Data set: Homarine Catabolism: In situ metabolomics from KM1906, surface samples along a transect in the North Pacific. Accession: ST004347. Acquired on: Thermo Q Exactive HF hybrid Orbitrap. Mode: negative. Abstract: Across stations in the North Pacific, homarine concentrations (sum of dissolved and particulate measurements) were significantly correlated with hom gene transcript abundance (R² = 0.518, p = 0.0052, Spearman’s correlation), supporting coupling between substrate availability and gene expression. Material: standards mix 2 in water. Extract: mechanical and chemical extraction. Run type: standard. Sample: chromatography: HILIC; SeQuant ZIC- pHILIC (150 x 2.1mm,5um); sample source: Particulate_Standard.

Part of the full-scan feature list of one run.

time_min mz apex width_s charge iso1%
12.21 95.979 1.2e6 41 - -
12.23 99.008 1.8e6 14 1 7
12.24 117.018 8.7e7 14 1 4
12.30 96.968 1.2e6 5 - -
12.34 106.040 1.6e6 4 - -
12.34 107.035 4.7e5 8 - -
12.34 109.040 4.5e5 4 - -
12.35 167.996 9.4e6 16 1 4
12.35 606.074 4.2e6 12 1 20
12.35 302.533 9.7e5 13 2 18
12.35 78.958 5.8e5 14 - -
12.37 168.990 1.3e6 13 - -
12.37 246.968 9.8e5 11 - -
12.37 324.945 8.2e5 12 1 10
12.38 96.968 1.3e6 8 - -
12.40 161.045 5.3e5 49 - -
12.43 61.987 2.8e6 12 - -
12.43 106.040 2.0e6 6 - -
12.43 107.035 7.3e5 6 - -
12.43 116.927 7.0e5 25 - -
12.43 109.040 5.8e5 5 - -
12.45 511.106 5.4e5 12 1 17
12.45 83.024 4.6e5 6 - -
12.48 341.109 4.3e6 14 1 14
12.48 426.022 8.5e5 18 1 14
12.55 106.040 1.6e6 3 - -
12.63 221.060 1.6e6 16 - -
12.68 106.040 1.8e6 11 - -
12.68 96.976 6.9e5 8 - -
12.68 103.002 4.4e5 43 - -
12.69 109.040 5.1e5 12 - -
12.69 83.024 4.3e5 6 - -
12.71 133.013 1.0e6 10 - -
12.72 107.035 7.3e5 6 - -
12.74 229.011 1.6e6 14 1 7
12.74 95.979 1.1e6 77 - -
12.74 214.081 4.6e5 12 - -
12.76 291.109 5.9e5 10 1 13
12.77 259.022 2.5e6 14 1 8
12.79 61.987 2.7e6 25 - -
